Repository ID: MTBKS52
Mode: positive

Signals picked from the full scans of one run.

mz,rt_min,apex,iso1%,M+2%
237.152,7.69,1.7e1,-,-
105.072,7.69,1.6e1,-,-
272.088,7.69,1.4e1,-,-
121.104,7.69,1.2e1,-,-
107.090,7.69,9.9e0,-,-
123.082,7.69,8.1e0,-,-
138.980,7.69,5.1e0,-,-
201.016,7.70,2.0e1,-,-
239.070,7.70,1.8e1,-,-
453.287,7.70,1.6e1,-,-
139.998,7.70,8.7e0,-,-
121.102,7.70,1.7e1,-,-
102.028,7.70,6.1e0,-,-
143.961,7.71,1.0e1,-,-
101.066,7.71,6.1e0,-,-
186.961,7.73,4.3e1,-,-
112.521,7.75,9.5e0,-,-
114.072,7.75,9.1e0,-,-
145.929,7.76,8.3e0,-,-
140.999,7.77,1.0e1,-,-
154.996,7.78,3.6e1,-,-
114.970,7.78,1.4e1,-,-
112.017,7.81,3.9e1,-,-
201.012,7.81,2.5e1,-,-
158.004,7.81,2.1e1,-,-
130.010,7.81,1.2e1,-,-
243.881,7.81,6.0e0,-,-
258.891,7.82,1.4e1,-,-
112.966,7.82,1.3e1,-,-
112.960,7.85,1.8e1,-,-
155.000,7.86,3.1e1,-,-
184.989,7.86,1.6e1,-,-
111.523,7.86,1.5e1,-,-
149.022,7.86,7.1e0,-,-
125.953,7.86,5.1e0,-,-
111.986,7.87,2.0e1,-,-
115.966,7.87,2.0e1,-,-
199.181,7.87,5.1e0,-,-
112.962,7.88,1.8e1,-,-
102.031,7.88,8.1e0,-,-
117.967,7.89,8.1e0,-,-
183.981,7.89,7.1e0,-,-
186.964,7.92,3.9e1,-,-
117.961,7.92,1.3e1,-,-
111.519,7.93,1.1e1,-,-
531.299,7.94,3.7e1,44,-
102.093,7.94,2.1e1,-,-
506.300,7.94,1.1e1,-,-
636.221,7.96,2.1e1,-,-
607.319,7.96,1.8e1,-,-
101.073,7.96,7.1e0,-,-
130.017,7.96,6.1e0,-,-
126.970,7.96,5.1e0,-,-
137.979,7.97,8.1e0,-,-
204.966,7.97,5.5e0,-,-
159.971,7.97,1.6e1,-,-
485.291,7.97,1.2e1,-,-
184.993,8.02,1.4e1,-,-
176.974,8.02,6.4e0,-,-
112.518,8.02,6.1e0,-,-
100.510,8.03,2.3e1,-,-
140.996,8.03,7.1e0,-,-
130.010,8.04,9.1e0,-,-
275.898,8.04,8.9e0,-,-
155.000,8.05,4.4e1,-,-
110.020,8.06,3.0e1,-,-
185.987,8.07,1.7e1,-,-
301.258,8.07,1.3e1,-,-
186.961,8.08,3.8e1,-,-
201.012,8.09,3.0e1,-,-
242.900,8.09,8.1e0,-,-
184.988,8.11,1.2e1,-,-
201.007,8.13,2.7e1,-,-
186.959,8.16,3.6e1,-,-
112.961,8.16,1.6e1,-,-
102.034,8.16,8.3e0,-,-
165.987,8.16,6.1e0,-,-
159.972,8.17,1.2e1,-,-
110.520,8.18,9.1e0,-,-
159.965,8.20,1.7e1,-,-
129.960,8.20,5.1e0,-,-
115.969,8.22,2.1e1,-,-
101.508,8.22,6.8e0,-,-
125.964,8.22,6.1e0,-,-
126.971,8.23,7.1e0,-,-
114.974,8.24,1.7e1,-,-
156.965,8.24,9.1e0,-,-
110.019,8.25,3.3e1,-,-
100.510,8.26,3.1e1,-,-
236.949,8.26,8.5e0,-,-
208.953,8.26,7.1e0,-,-
102.093,8.27,1.9e1,-,-
100.012,8.27,1.0e1,-,-
193.159,8.27,8.1e0,-,-
186.958,8.29,3.9e1,-,-
165.992,8.29,7.3e0,-,-
149.951,8.30,5.1e0,-,-
185.988,8.31,1.9e1,-,-
159.968,8.31,1.8e1,-,-
201.013,8.32,3.2e1,-,-
193.162,8.32,8.1e0,-,-
138.984,8.33,6.1e0,-,-
158.001,8.34,1.7e1,-,-
182.988,8.35,3.1e1,-,-
112.516,8.35,8.1e0,-,-
142.964,8.35,1.3e1,-,-
130.011,8.35,1.0e1,-,-
143.047,8.35,5.1e0,-,-
149.956,8.36,5.1e0,-,-
154.996,8.37,3.8e1,-,-
114.078,8.37,8.7e0,-,-
140.968,8.38,6.8e0,-,-
158.154,8.39,6.1e0,-,-
112.015,8.40,4.6e1,-,-
114.968,8.40,1.2e1,-,-
111.523,8.41,2.0e1,-,-
145.953,8.41,1.3e1,-,-
110.522,8.41,8.1e0,-,-
145.931,8.41,1.4e1,-,-
186.964,8.42,4.5e1,-,-
126.960,8.42,5.1e0,-,-
110.022,8.43,3.8e1,-,-
158.007,8.45,1.7e1,-,-
130.010,8.45,8.2e0,-,-
182.980,8.46,2.7e1,-,-
140.962,8.46,9.1e0,-,-
149.958,8.46,5.1e0,-,-
114.972,8.47,1.1e1,-,-
165.994,8.48,1.0e1,-,-
102.028,8.48,6.1e0,-,-
201.016,8.50,3.0e1,-,-
100.012,8.50,1.2e1,-,-
184.987,8.51,1.5e1,-,-
112.519,8.51,1.0e1,-,-
114.081,8.51,7.1e0,-,-
111.523,8.52,1.8e1,-,-
102.094,8.52,2.0e1,-,-
101.509,8.53,8.7e0,-,-
126.967,8.53,5.4e0,-,-
102.010,8.54,8.5e0,-,-
143.958,8.55,1.7e1,-,-
146.976,8.55,5.1e0,-,-
111.984,8.56,2.3e1,-,-
143.963,8.56,1.3e1,-,-
114.075,8.57,1.0e1,-,-
156.989,8.58,9.7e0,-,-
114.018,8.58,5.7e0,-,-
195.128,8.58,5.1e0,-,-
153.983,8.60,7.1e0,-,-
155.003,8.61,4.4e1,-,-
187.958,8.63,7.1e0,-,-
125.971,8.63,5.1e0,-,-
113.020,8.64,1.0e1,-,-
100.015,8.65,1.0e1,-,-
236.942,8.66,9.1e0,-,-
100.009,8.66,8.1e0,-,-
140.964,8.66,6.1e0,-,-
114.080,8.68,6.1e0,-,-
204.971,8.68,5.1e0,-,-
143.965,8.68,2.0e1,-,-
114.973,8.68,1.3e1,-,-
139.985,8.69,1.9e1,-,-
165.991,8.69,6.1e0,-,-
128.954,8.70,4.4e1,-,-
184.999,8.70,9.1e0,-,-
112.517,8.70,8.1e0,-,-
113.017,8.71,1.1e1,-,-
208.944,8.71,5.1e0,-,-
111.983,8.72,2.2e1,-,-
176.979,8.72,6.1e0,-,-
259.894,8.74,5.1e0,-,-
186.962,8.75,4.6e1,-,-
243.893,8.76,8.1e0,-,-
153.009,8.76,5.1e0,-,-
201.016,8.77,3.5e1,-,-
149.958,8.78,9.4e0,-,-
145.928,8.78,9.3e0,-,-
241.890,8.79,1.9e1,-,-
185.990,8.79,1.6e1,-,-
101.013,8.79,6.9e0,-,-
143.961,8.80,1.8e1,-,-
102.022,8.80,1.0e1,-,-
258.889,8.81,1.4e1,-,-
159.973,8.81,1.2e1,-,-
101.507,8.81,6.1e0,-,-
110.520,8.81,5.1e0,-,-
139.994,8.82,2.1e1,-,-
182.990,8.83,3.5e1,-,-
147.973,8.83,7.4e0,-,-
171.150,8.84,6.1e0,-,-
115.969,8.86,3.0e1,-,-
158.005,8.87,2.4e1,-,-
102.092,8.87,1.3e1,-,-
156.012,8.87,5.1e0,-,-
110.020,8.88,3.0e1,-,-
182.980,8.88,2.7e1,-,-
111.521,8.88,1.9e1,-,-
126.956,8.88,7.2e0,-,-
117.934,8.88,6.1e0,-,-
159.973,8.91,1.4e1,-,-
